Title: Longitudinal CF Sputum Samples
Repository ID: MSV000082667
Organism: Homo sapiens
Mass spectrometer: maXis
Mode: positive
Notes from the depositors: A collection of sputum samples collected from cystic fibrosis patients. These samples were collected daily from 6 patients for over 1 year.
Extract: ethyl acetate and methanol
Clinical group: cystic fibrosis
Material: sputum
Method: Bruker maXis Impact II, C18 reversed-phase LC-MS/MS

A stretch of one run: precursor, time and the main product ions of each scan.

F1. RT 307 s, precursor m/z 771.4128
96.923;5% / 129.097;5% / 136.073;7% / 184.075;5% / 187.102;5% / 242.151;6% / 271.110;6% / 277.040;8% / 291.147;5% / 306.078;6% / 309.205;6% / 523.244;6% / 588.959;5% / 635.309;5% / 648.152;5% / 671.837;5% / 688.601;7% / 692.375;7% / 735.962;5% / 737.121;5% / 737.441;6% / 738.438;7% / 760.852;7% / 765.190;6% / 768.826;6% / 769.365;8% / 769.887;7% / 771.406;100%

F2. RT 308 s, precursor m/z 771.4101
184.072;13% / 244.088;7% / 306.079;11% / 307.027;8% / 316.151;8% / 343.219;8% / 431.200;6% / 451.228;8% / 476.757;7% / 499.253;9% / 534.215;6% / 586.997;8% / 622.872;7% / 628.975;10% / 629.543;7% / 641.874;7% / 678.201;6% / 704.227;7% / 707.747;9% / 731.747;7% / 737.569;8% / 739.082;10% / 755.176;9% / 765.111;9% / 765.393;7% / 768.412;7% / 769.361;15% / 771.409;100%

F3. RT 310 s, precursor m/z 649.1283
129.064;5% / 158.976;21% / 159.975;4% / 160.970;8% / 255.165;3% / 275.037;100% / 275.096;4% / 276.041;11% / 277.033;61% / 279.031;12% / 306.078;19% / 306.858;3% / 308.081;11% / 314.225;3% / 352.693;3% / 352.790;3% / 384.963;3% / 400.217;3% / 405.177;3% / 406.043;3% / 410.931;3% / 412.990;3% / 433.915;3% / 449.350;3% / 512.947;3% / 526.939;3% / 569.129;4% / 606.280;3%

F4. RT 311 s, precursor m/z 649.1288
120.074;6% / 128.065;6% / 136.072;6% / 158.976;20% / 160.973;7% / 169.094;7% / 200.142;7% / 207.074;6% / 209.083;5% / 212.058;6% / 226.104;7% / 229.158;6% / 244.088;7% / 275.039;100% / 276.046;23% / 277.035;46% / 278.037;8% / 283.039;7% / 283.238;7% / 306.082;6% / 308.075;8% / 339.166;5% / 364.192;5% / 401.171;7% / 455.199;6% / 517.180;6% / 527.188;5% / 531.086;6%

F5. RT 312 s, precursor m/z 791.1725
159.079;8% / 184.069;16% / 213.158;19% / 229.154;15% / 233.104;9% / 258.861;7% / 265.250;14% / 267.166;7% / 301.150;7% / 306.136;7% / 330.163;8% / 341.311;10% / 388.191;8% / 467.947;9% / 601.761;9% / 603.527;17% / 604.529;8% / 605.543;100% / 606.560;51% / 607.554;9% / 630.311;7% / 631.761;9% / 640.530;12% / 643.165;8% / 738.127;10% / 749.385;8% / 769.563;8% / 787.440;11%

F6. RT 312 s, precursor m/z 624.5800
143.077;6% / 175.073;5% / 188.098;6% / 218.107;5% / 224.112;4% / 226.136;4% / 275.039;5% / 277.032;13% / 278.046;6% / 280.045;4% / 285.144;4% / 306.073;6% / 308.077;12% / 310.087;4% / 325.188;4% / 341.302;4% / 381.109;4% / 418.992;4% / 439.047;5% / 462.225;6% / 539.263;4% / 549.951;4% / 557.322;5% / 565.754;4% / 570.317;8% / 581.080;5% / 622.027;100% / 623.027;19%

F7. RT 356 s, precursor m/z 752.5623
98.063;10% / 119.053;12% / 164.114;11% / 184.074;33% / 226.115;8% / 247.240;9% / 250.121;9% / 256.151;9% / 256.250;12% / 308.299;10% / 328.172;10% / 334.291;15% / 335.294;19% / 336.229;9% / 337.273;14% / 361.278;21% / 362.291;13% / 381.348;9% / 389.303;20% / 392.286;11% / 437.191;100% / 438.193;31% / 439.225;16% / 453.171;12% / 518.307;10% / 612.527;11% / 614.554;10% / 750.558;11%

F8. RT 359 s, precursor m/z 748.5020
110.069;6% / 123.080;9% / 136.073;7% / 157.135;7% / 170.099;9% / 184.071;31% / 201.166;7% / 203.183;6% / 266.046;7% / 277.152;8% / 278.208;6% / 300.091;8% / 329.177;6% / 334.292;16% / 334.331;8% / 335.249;7% / 335.298;7% / 339.290;9% / 341.318;7% / 361.274;10% / 437.191;100% / 438.183;6% / 439.219;10% / 509.902;6% / 604.535;17% / 605.548;24% / 606.555;10% / 607.559;15%

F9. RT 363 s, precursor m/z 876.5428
144.124;8% / 184.072;6% / 225.106;7% / 264.265;21% / 265.275;7% / 266.286;12% / 267.295;8% / 278.908;8% / 282.277;66% / 283.285;17% / 300.159;8% / 300.293;24% / 426.319;7% / 437.191;14% / 444.327;32% / 445.330;7% / 462.341;100% / 463.340;26% / 464.344;9% / 471.211;8% / 490.231;6% / 500.224;7% / 590.301;7% / 591.283;10% / 613.633;6% / 778.659;8% / 789.519;7% / 870.521;8%

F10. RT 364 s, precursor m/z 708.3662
110.068;9% / 119.083;12% / 143.087;9% / 153.995;8% / 184.072;63% / 195.023;8% / 211.207;19% / 219.131;26% / 223.015;14% / 224.016;11% / 268.222;21% / 270.143;14% / 271.133;8% / 275.034;26% / 279.042;11% / 284.198;9% / 284.970;9% / 297.137;10% / 306.051;19% / 337.115;9% / 337.243;10% / 362.213;8% / 423.141;9% / 437.193;100% / 438.195;18% / 537.376;9% / 636.983;9% / 637.334;8%

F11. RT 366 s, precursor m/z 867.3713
437.190;2% / 453.166;100% / 453.234;2% / 454.170;28% / 455.171;13% / 456.173;3% / 603.525;1% / 605.561;2% / 606.548;1%

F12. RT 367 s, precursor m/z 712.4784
121.098;3% / 133.102;3% / 180.096;4% / 212.152;3% / 250.255;8% / 262.247;4% / 280.261;100% / 281.266;21% / 295.083;3% / 298.272;16% / 299.275;4% / 300.123;3% / 308.127;3% / 326.219;4% / 332.137;3% / 338.115;3% / 400.966;3% / 437.191;13% / 438.197;3% / 439.192;3% / 492.214;4% / 500.314;4% / 505.158;3% / 583.913;3% / 597.430;3% / 602.761;4% / 634.473;3% / 652.345;3%

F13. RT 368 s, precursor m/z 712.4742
102.053;6% / 135.002;9% / 157.948;8% / 166.058;5% / 180.067;7% / 184.068;12% / 201.123;7% / 217.135;6% / 250.249;12% / 262.277;7% / 265.126;5% / 268.234;6% / 280.263;100% / 281.272;27% / 333.165;6% / 407.189;7% / 437.201;13% / 449.244;5% / 502.289;5% / 512.685;6% / 518.492;7% / 523.215;7% / 541.726;5% / 644.056;6% / 651.818;6% / 660.981;6% / 696.594;6% / 697.751;6%

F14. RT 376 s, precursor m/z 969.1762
120.076;15% / 187.080;8% / 279.169;100% / 279.272;9% / 280.166;13% / 280.189;8% / 347.168;10% / 383.156;8% / 567.071;10% / 571.802;8% / 604.531;8% / 643.325;13% / 658.899;8% / 659.239;8% / 671.422;9% / 731.364;9% / 851.274;12% / 860.067;8% / 876.485;14% / 876.803;17% / 920.166;8% / 925.139;15% / 925.505;12% / 925.801;19% / 926.153;12% / 937.512;8% / 963.163;9% / 963.502;14%

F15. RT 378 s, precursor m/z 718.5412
83.088;10% / 122.029;9% / 144.079;9% / 149.129;8% / 159.110;9% / 184.071;100% / 184.102;12% / 185.075;8% / 186.092;10% / 202.125;10% / 222.234;9% / 284.135;9% / 338.275;9% / 341.033;8% / 350.160;7% / 391.235;9% / 501.811;10% / 513.047;7% / 559.316;8% / 577.515;59% / 578.518;20% / 587.417;7% / 604.201;8% / 627.288;8% / 656.157;8% / 703.679;11% / 705.601;9% / 709.402;10%

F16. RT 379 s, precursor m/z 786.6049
97.100;2% / 99.084;2% / 121.100;3% / 124.994;2% / 149.132;3% / 184.072;100% / 185.075;4% / 197.170;3% / 263.245;2% / 265.257;2% / 267.265;2% / 338.157;2% / 339.302;4% / 341.306;4% / 342.306;2% / 352.280;3% / 377.236;2% / 426.197;2% / 524.309;2% / 574.197;2% / 602.532;4% / 603.533;41% / 604.533;9% / 605.550;34% / 606.560;7% / 718.590;3% / 783.740;3% / 786.597;3%

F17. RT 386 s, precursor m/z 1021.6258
104.105;8% / 110.086;6% / 184.071;56% / 206.046;4% / 341.310;4% / 357.253;4% / 361.273;25% / 385.280;4% / 401.166;4% / 480.193;5% / 481.233;13% / 491.317;4% / 502.293;5% / 504.283;5% / 520.339;100% / 520.536;5% / 521.342;38% / 524.272;77% / 525.274;13% / 543.323;5% / 544.347;5% / 544.375;4% / 566.312;5% / 839.008;4% / 896.867;5% / 966.440;4% / 1003.034;4% / 1018.168;5%

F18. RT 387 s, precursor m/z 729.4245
184.074;12% / 199.182;13% / 227.168;22% / 270.177;10% / 273.088;8% / 287.133;9% / 307.306;10% / 337.276;55% / 338.271;17% / 339.290;100% / 340.290;21% / 362.276;13% / 365.291;10% / 383.249;7% / 384.260;12% / 390.272;16% / 392.287;42% / 437.320;8% / 454.342;11% / 482.339;13% / 497.192;7% / 553.752;8% / 587.546;23% / 588.537;18% / 589.552;31% / 590.551;18% / 591.565;31% / 729.429;17%

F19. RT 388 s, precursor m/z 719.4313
84.039;7% / 101.068;11% / 110.070;6% / 120.073;7% / 182.106;7% / 184.072;100% / 185.076;7% / 186.075;8% / 200.102;58% / 231.106;9% / 268.227;36% / 277.146;6% / 282.278;11% / 339.263;27% / 340.282;6% / 346.135;6% / 356.279;10% / 428.179;8% / 437.205;6% / 464.303;6% / 467.329;9% / 568.246;6% / 577.516;36% / 578.523;13% / 583.316;7% / 637.335;7% / 657.025;8% / 679.953;9%

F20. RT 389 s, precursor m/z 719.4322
89.067;8% / 101.070;10% / 110.102;7% / 174.024;8% / 183.074;8% / 184.072;100% / 200.101;42% / 201.102;9% / 211.212;9% / 212.212;13% / 240.057;8% / 241.242;10% / 268.233;20% / 308.294;10% / 313.990;8% / 339.145;8% / 339.263;17% / 340.263;10% / 346.136;11% / 356.289;34% / 361.395;8% / 363.178;12% / 467.327;34% / 468.328;18% / 577.515;78% / 578.519;20% / 579.515;8% / 614.387;22%

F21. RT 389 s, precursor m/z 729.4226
184.071;8% / 199.178;6% / 215.148;6% / 227.180;7% / 265.246;7% / 307.295;17% / 309.303;7% / 337.272;49% / 338.278;7% / 339.287;100% / 340.291;25% / 383.261;8% / 390.276;19% / 392.295;41% / 393.292;14% / 405.221;7% / 482.326;14% / 568.983;8% / 585.520;6% / 587.545;23% / 588.537;11% / 589.549;18% / 589.580;12% / 590.559;17% / 591.584;10% / 606.813;7% / 630.606;6% / 712.419;7%

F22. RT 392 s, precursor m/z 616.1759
136.082;4% / 137.050;5% / 138.055;5% / 185.163;5% / 201.164;3% / 204.087;5% / 219.079;4% / 226.114;4% / 246.157;4% / 252.273;4% / 282.276;5% / 285.131;4% / 293.217;4% / 314.376;4% / 326.874;3% / 330.152;4% / 337.155;4% / 339.290;10% / 374.719;5% / 393.028;5% / 393.961;4% / 484.726;4% / 498.243;3% / 504.157;4% / 557.165;31% / 558.180;5% / 614.181;7% / 616.182;100%

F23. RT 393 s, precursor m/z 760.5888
123.078;8% / 126.059;5% / 167.036;5% / 168.061;11% / 184.072;100% / 274.087;6% / 292.174;6% / 330.187;6% / 339.283;8% / 340.310;5% / 366.138;6% / 366.304;6% / 467.765;7% / 493.212;5% / 520.518;6% / 532.959;7% / 569.361;6% / 575.502;8% / 577.519;14% / 616.570;5% / 617.587;6% / 709.314;6% / 732.899;5% / 747.901;5% / 756.770;7% / 758.417;6% / 758.592;18% / 760.589;36%

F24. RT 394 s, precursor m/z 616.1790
120.081;5% / 159.088;4% / 179.064;3% / 186.072;4% / 207.102;4% / 209.081;4% / 218.118;4% / 223.152;4% / 264.267;5% / 268.226;4% / 282.285;5% / 313.266;7% / 343.184;3% / 358.963;3% / 377.899;5% / 393.933;4% / 449.271;3% / 475.236;4% / 490.102;3% / 496.147;3% / 506.196;4% / 557.162;41% / 557.972;4% / 558.157;10% / 595.463;3% / 598.155;4% / 614.188;6% / 616.176;100%

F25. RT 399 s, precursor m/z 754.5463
84.079;9% / 87.054;9% / 184.074;38% / 201.163;11% / 266.278;15% / 268.225;17% / 269.219;18% / 279.261;9% / 282.274;23% / 307.306;23% / 339.290;22% / 361.274;100% / 362.278;19% / 363.289;34% / 382.270;31% / 389.305;40% / 390.317;15% / 392.287;28% / 392.351;10% / 467.355;9% / 495.353;25% / 601.319;9% / 611.531;12% / 612.542;9% / 613.553;21% / 614.566;11% / 709.515;13% / 754.544;96%

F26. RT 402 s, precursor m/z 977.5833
104.107;14% / 184.075;20% / 203.137;7% / 280.167;7% / 313.274;28% / 314.277;9% / 323.176;7% / 339.290;36% / 352.282;7% / 414.092;8% / 436.276;13% / 454.291;95% / 455.294;27% / 457.813;7% / 478.335;11% / 479.329;7% / 496.340;100% / 497.344;19% / 518.322;28% / 518.583;6% / 519.348;8% / 555.277;7% / 568.269;9% / 599.094;7% / 603.553;8% / 604.154;7% / 606.580;8% / 884.134;8%

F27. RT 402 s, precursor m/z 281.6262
95.084;9% / 138.936;7% / 154.939;23% / 172.950;27% / 174.983;10% / 176.977;5% / 184.077;7% / 190.966;5% / 226.034;6% / 246.985;9% / 252.267;16% / 264.298;7% / 266.280;100% / 266.326;6%

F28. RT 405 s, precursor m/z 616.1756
120.077;2% / 184.073;3% / 209.117;2% / 251.145;2% / 253.249;2% / 283.279;2% / 286.257;2% / 311.108;2% / 343.104;3% / 343.192;2% / 349.157;2% / 383.162;2% / 396.152;2% / 441.211;2% / 457.203;2% / 475.216;5% / 476.213;3% / 498.147;2% / 520.241;2% / 555.159;2% / 556.165;2% / 557.161;31% / 558.163;13% / 559.165;3% / 578.270;2% / 613.415;2% / 614.171;5% / 616.177;100%

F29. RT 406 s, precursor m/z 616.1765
85.025;1% / 96.088;2% / 130.102;3% / 138.054;2% / 237.079;3% / 240.102;1% / 253.272;2% / 265.121;1% / 284.291;2% / 317.086;2% / 321.962;2% / 332.119;1% / 337.267;2% / 339.294;5% / 417.166;2% / 465.688;2% / 475.210;2% / 476.215;2% / 496.335;3% / 498.751;1% / 555.164;2% / 557.164;19% / 557.322;2% / 558.168;13% / 559.164;3% / 570.760;2% / 614.184;9% / 616.178;100%

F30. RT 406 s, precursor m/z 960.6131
104.105;3% / 157.121;2% / 184.072;6% / 216.070;2% / 216.089;1% / 239.034;1% / 337.207;1% / 339.288;100% / 340.291;14% / 341.294;3% / 343.718;1% / 344.184;2% / 437.201;2% / 480.309;41% / 481.313;6% / 485.258;3% / 522.341;3% / 544.332;11% / 545.339;2% / 558.828;2% / 572.344;1% / 689.389;2% / 710.534;1% / 752.693;2% / 790.556;2% / 825.994;1% / 879.210;2% / 910.209;1%

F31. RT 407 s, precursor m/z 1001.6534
104.107;3% / 125.000;2% / 168.073;1% / 169.131;1% / 184.072;45% / 185.071;3% / 339.288;9% / 340.288;1% / 366.137;2% / 470.285;2% / 480.315;6% / 480.513;1% / 485.269;2% / 504.345;2% / 505.355;1% / 522.356;100% / 522.508;2% / 523.358;23% / 523.423;3% / 524.276;2% / 524.364;8% / 526.291;1% / 544.330;4% / 545.343;2% / 585.132;1% / 687.001;2% / 786.650;1% / 997.607;2%

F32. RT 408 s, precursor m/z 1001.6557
104.105;5% / 105.104;5% / 124.084;5% / 164.990;4% / 184.073;46% / 185.073;4% / 204.085;4% / 233.122;4% / 249.159;4% / 313.276;4% / 328.223;4% / 339.292;13% / 347.008;4% / 366.141;4% / 439.227;4% / 470.311;5% / 522.354;100% / 523.355;30% / 523.399;5% / 524.355;11% / 544.332;23% / 544.375;7% / 640.956;4% / 725.293;4% / 841.902;4% / 973.006;6% / 998.409;4% / 999.905;4%

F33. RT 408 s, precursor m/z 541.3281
104.104;6% / 121.099;4% / 133.097;3% / 140.071;4% / 146.981;44% / 175.147;3% / 184.071;13% / 240.104;5% / 266.278;4% / 267.091;4% / 284.957;4% / 295.145;3% / 303.007;3% / 317.971;4% / 339.288;42% / 361.266;7% / 411.261;5% / 470.262;3% / 475.212;5% / 483.228;4% / 485.262;100% / 486.259;9% / 490.298;3% / 491.258;4% / 494.223;3% / 504.276;3% / 522.528;3% / 541.334;9%

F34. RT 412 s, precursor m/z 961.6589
104.106;10% / 105.104;1% / 184.072;11% / 284.293;2% / 339.259;1% / 339.287;7% / 389.308;1% / 415.328;1% / 438.296;8% / 439.304;3% / 440.312;2% / 445.269;2% / 462.308;2% / 480.310;13% / 481.308;5% / 482.360;100% / 483.360;30% / 484.366;4% / 485.364;2% / 496.369;2% / 504.340;10% / 505.337;4% / 522.353;82% / 523.355;25% / 524.268;2% / 524.350;1% / 544.327;2% / 875.457;1%

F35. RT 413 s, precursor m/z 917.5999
104.103;5% / 136.074;2% / 167.061;2% / 208.004;3% / 229.135;2% / 284.292;4% / 308.290;3% / 339.288;25% / 340.294;4% / 438.302;16% / 439.297;6% / 460.267;3% / 462.297;9% / 478.309;2% / 480.343;44% / 481.311;11% / 481.340;15% / 482.264;12% / 482.360;100% / 483.263;2% / 483.365;20% / 544.338;12% / 581.785;2% / 605.546;2% / 655.580;4% / 657.571;4% / 835.679;2% / 914.550;3%

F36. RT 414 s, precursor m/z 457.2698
116.066;4% / 120.975;5% / 121.112;3% / 121.990;4% / 145.996;4% / 151.074;3% / 172.956;7% / 176.993;13% / 208.975;4% / 228.932;3% / 228.977;6% / 266.278;7% / 284.295;13% / 285.295;4% / 285.336;4% / 305.145;4% / 313.268;6% / 337.211;4% / 337.281;6% / 364.971;8% / 399.221;12% / 415.186;3% / 417.238;100% / 418.232;6% / 429.060;4% / 433.213;3% / 449.194;3% / 451.206;7%

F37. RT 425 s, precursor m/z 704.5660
124.998;4% / 129.101;2% / 172.115;5% / 184.071;100% / 185.074;13% / 186.071;2% / 215.136;2% / 229.086;2% / 231.096;2% / 308.291;4% / 328.176;2% / 339.286;25% / 340.289;12% / 341.316;3% / 364.261;3% / 365.210;2% / 400.202;2% / 421.247;2% / 429.235;2% / 466.238;2% / 560.976;2% / 561.521;5% / 562.523;3% / 563.542;6% / 564.537;5% / 577.329;2% / 612.116;3% / 638.471;2%

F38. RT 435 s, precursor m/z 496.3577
104.104;19% / 125.000;30% / 126.022;7% / 127.029;31% / 129.045;8% / 130.052;7% / 184.072;70% / 185.096;23% / 198.055;7% / 240.094;9% / 260.077;7% / 268.303;7% / 279.268;11% / 286.312;6% / 331.306;16% / 353.309;22% / 354.309;14% / 365.295;23% / 366.316;7% / 368.290;7% / 393.292;100% / 394.293;47% / 395.285;8% / 409.279;11% / 410.289;8% / 452.361;39% / 453.369;13% / 494.362;18%

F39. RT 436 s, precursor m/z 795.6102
95.085;2% / 99.044;2% / 124.998;2% / 156.083;2% / 184.072;100% / 184.128;2% / 185.078;7% / 186.100;3% / 240.106;1% / 267.269;2% / 339.292;4% / 340.301;2% / 341.305;3% / 353.286;3% / 361.283;2% / 364.122;2% / 423.206;2% / 510.384;2% / 528.148;2% / 590.522;2% / 603.547;1% / 605.546;3% / 606.557;12% / 607.559;7% / 608.556;4% / 625.521;2% / 655.575;2% / 792.441;3%

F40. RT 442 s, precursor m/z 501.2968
120.956;2% / 121.098;2% / 135.118;2% / 140.056;2% / 155.115;2% / 161.095;2% / 164.002;2% / 195.005;5% / 269.228;2% / 270.230;2% / 326.961;3% / 341.300;10% / 347.145;2% / 361.274;7% / 362.272;3% / 363.282;2% / 364.977;3% / 369.186;2% / 381.292;2% / 422.213;2% / 443.249;8% / 444.248;2% / 459.242;2% / 461.262;100% / 462.270;4% / 477.228;3% / 480.787;2% / 495.238;2%

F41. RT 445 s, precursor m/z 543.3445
104.105;27% / 105.109;3% / 140.084;3% / 146.979;2% / 147.112;4% / 165.097;4% / 184.068;3% / 185.084;3% / 205.126;3% / 205.180;3% / 207.999;4% / 223.089;3% / 243.279;3% / 256.290;3% / 341.303;6% / 353.308;9% / 391.291;3% / 417.745;3% / 422.270;4% / 423.260;2% / 449.213;3% / 487.279;100% / 488.281;12% / 496.234;3% / 506.375;3% / 513.795;3% / 524.369;4% / 526.197;2%

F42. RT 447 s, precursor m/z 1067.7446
176.102;6% / 204.090;9% / 228.135;6% / 293.168;7% / 330.327;5% / 366.135;12% / 433.297;7% / 454.382;5% / 461.312;8% / 467.358;9% / 468.273;6% / 505.389;6% / 520.507;6% / 574.380;7% / 591.731;6% / 608.432;8% / 609.442;8% / 613.564;8% / 625.358;6% / 764.625;8% / 765.552;6% / 797.892;6% / 835.606;9% / 836.597;7% / 836.666;5% / 948.670;5% / 1053.112;5% / 1067.742;100%

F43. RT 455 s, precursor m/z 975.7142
104.104;3% / 167.978;2% / 184.076;4% / 466.327;7% / 467.332;2% / 473.291;2% / 508.375;43% / 509.377;11% / 510.286;10% / 510.388;100% / 510.465;2% / 511.300;3% / 511.392;33% / 511.509;2% / 512.266;2% / 512.395;7% / 514.278;3% / 531.362;2% / 532.369;4% / 586.534;2% / 615.242;2% / 638.481;2% / 660.909;2% / 673.306;2% / 785.592;2% / 820.449;2% / 909.472;2% / 953.751;2%

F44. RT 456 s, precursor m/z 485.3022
121.099;3% / 159.113;3% / 173.024;3% / 176.990;12% / 177.992;4% / 195.104;2% / 209.076;3% / 210.963;4% / 216.893;2% / 229.984;2% / 235.101;2% / 246.984;3% / 247.001;3% / 285.277;4% / 294.312;9% / 307.312;3% / 312.324;6% / 317.003;3% / 341.301;3% / 346.955;3% / 363.050;2% / 365.301;3% / 427.267;8% / 445.268;100% / 446.289;5% / 448.340;3% / 462.234;2% / 479.240;6%

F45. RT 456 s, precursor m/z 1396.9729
184.071;5% / 466.330;100% / 467.333;25% / 468.338;10% / 488.304;8% / 489.299;4% / 508.371;12% / 510.388;35% / 510.437;6% / 511.396;15% / 511.440;5% / 532.360;4% / 537.494;4% / 616.175;3% / 720.544;4% / 764.547;4% / 777.542;5% / 781.953;4% / 788.602;5% / 931.630;18% / 931.687;16% / 932.642;6% / 932.678;10% / 933.683;5% / 1336.747;4% / 1392.846;4% / 1393.874;4% / 1395.426;6%

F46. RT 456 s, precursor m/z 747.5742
111.111;1% / 121.096;2% / 124.997;2% / 184.072;100% / 185.075;5% / 186.073;3% / 265.253;4% / 266.256;2% / 305.284;2% / 309.294;1% / 339.289;4% / 340.301;1% / 361.272;11% / 362.280;2% / 385.276;3% / 387.289;2% / 389.305;2% / 390.279;4% / 464.320;1% / 577.510;2% / 578.522;2% / 603.532;19% / 604.536;15% / 605.547;33% / 606.555;14% / 607.550;4% / 744.584;2% / 747.580;2%

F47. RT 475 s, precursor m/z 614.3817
96.079;4% / 109.026;6% / 126.054;7% / 138.053;99% / 139.058;5% / 144.067;8% / 168.063;82% / 169.069;5% / 186.076;38% / 187.080;3% / 204.085;61% / 205.090;6% / 252.264;3% / 256.121;3% / 264.267;100% / 265.269;22% / 282.277;26% / 366.140;26% / 367.149;10% / 446.832;3% / 490.497;9% / 502.502;27% / 503.502;6% / 504.508;8% / 520.506;49% / 521.511;22% / 522.510;5% / 612.447;4%

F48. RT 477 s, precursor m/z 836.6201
146.982;2% / 168.065;3% / 184.072;100% / 185.076;7% / 208.001;6% / 291.263;3% / 328.309;2% / 337.266;4% / 341.307;4% / 362.287;2% / 376.384;2% / 419.379;2% / 433.213;3% / 481.233;3% / 522.344;2% / 577.515;12% / 578.521;2% / 651.550;3% / 652.534;4% / 652.593;4% / 653.551;13% / 654.555;5% / 655.565;8% / 747.501;2% / 776.592;6% / 777.568;3% / 834.623;4% / 836.622;6%

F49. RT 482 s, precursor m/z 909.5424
127.072;6% / 147.107;7% / 174.065;7% / 184.072;45% / 185.073;6% / 219.113;8% / 261.037;9% / 274.087;7% / 283.020;100% / 342.302;11% / 450.275;9% / 457.207;6% / 479.287;6% / 511.352;7% / 569.362;7% / 627.530;8% / 628.538;15% / 629.545;24% / 630.539;13% / 631.557;12% / 635.353;8% / 649.522;24% / 651.561;7% / 764.561;7% / 775.552;10% / 905.961;6% / 907.504;6% / 909.545;30%

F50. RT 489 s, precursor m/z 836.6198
95.047;2% / 124.999;2% / 146.979;4% / 184.071;100% / 185.072;4% / 186.077;2% / 321.281;2% / 361.268;3% / 363.288;3% / 364.302;2% / 522.337;3% / 577.511;10% / 578.526;2% / 629.553;2% / 651.529;5% / 652.550;3% / 652.604;5% / 653.554;5% / 654.543;4% / 693.596;2% / 701.440;2% / 775.512;2% / 776.589;6% / 777.530;2% / 777.597;5% / 778.593;2% / 834.590;5% / 836.614;11%

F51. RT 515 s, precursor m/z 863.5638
93.074;4% / 97.071;4% / 119.082;4% / 121.104;4% / 139.149;3% / 147.118;3% / 179.181;3% / 184.071;38% / 186.073;3% / 186.090;3% / 211.099;3% / 245.221;5% / 317.057;4% / 327.179;3% / 341.326;4% / 389.299;6% / 396.309;3% / 601.514;9% / 603.530;100% / 604.545;31% / 605.546;29% / 605.736;3% / 606.542;10% / 675.506;3% / 680.558;3% / 741.444;3% / 860.619;4% / 863.560;3%
